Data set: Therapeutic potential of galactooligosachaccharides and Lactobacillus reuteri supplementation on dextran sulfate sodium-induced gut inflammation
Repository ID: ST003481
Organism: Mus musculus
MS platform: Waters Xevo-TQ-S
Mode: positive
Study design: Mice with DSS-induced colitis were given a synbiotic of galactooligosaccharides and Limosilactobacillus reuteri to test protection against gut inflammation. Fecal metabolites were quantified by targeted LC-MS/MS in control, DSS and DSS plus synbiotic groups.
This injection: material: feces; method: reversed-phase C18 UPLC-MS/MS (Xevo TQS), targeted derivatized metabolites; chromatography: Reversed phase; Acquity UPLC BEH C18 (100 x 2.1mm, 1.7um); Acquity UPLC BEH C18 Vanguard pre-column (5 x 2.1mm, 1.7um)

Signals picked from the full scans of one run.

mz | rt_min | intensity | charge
535.200 | 12.41 | 7.7e3 | -
538.200 | 12.42 | 8.6e3 | -
563.200 | 12.45 | 3.2e3 | -
507.200 | 12.45 | 4.1e3 | -
538.200 | 12.46 | 1.2e4 | -
583.200 | 12.48 | 8.2e3 | -
535.200 | 12.49 | 2.5e4 | -
559.200 | 12.50 | 1.0e4 | -
538.200 | 12.52 | 1.8e4 | -
563.200 | 12.53 | 9.2e3 | -
561.200 | 12.55 | 3.7e3 | -
559.200 | 12.56 | 3.2e3 | -
583.200 | 12.57 | 1.7e4 | -
479.300 | 12.57 | 4.3e3 | -
507.200 | 12.57 | 5.3e3 | -
563.200 | 12.58 | 7.2e3 | -
535.200 | 12.59 | 1.0e4 | -
561.200 | 12.60 | 6.3e3 | -
538.200 | 12.61 | 8.8e3 | -
538.200 | 12.66 | 5.1e3 | -
535.200 | 12.66 | 3.2e3 | -
583.200 | 12.69 | 4.4e3 | -
559.200 | 12.72 | 5.1e3 | -
561.200 | 12.72 | 7.3e3 | -
535.200 | 12.75 | 1.5e4 | -
559.200 | 12.75 | 1.0e4 | -
507.200 | 12.76 | 8.4e3 | -
563.200 | 12.76 | 2.9e3 | -
538.200 | 12.82 | 3.6e3 | -
479.300 | 12.83 | 3.8e3 | -
280.900 | 12.84 | 1.9e3 | -
538.200 | 12.87 | 7.2e3 | -
451.300 | 12.91 | 1.8e4 | -
535.200 | 12.91 | 1.5e4 | -
561.200 | 12.93 | 5.4e3 | -
563.200 | 12.94 | 4.1e3 | -
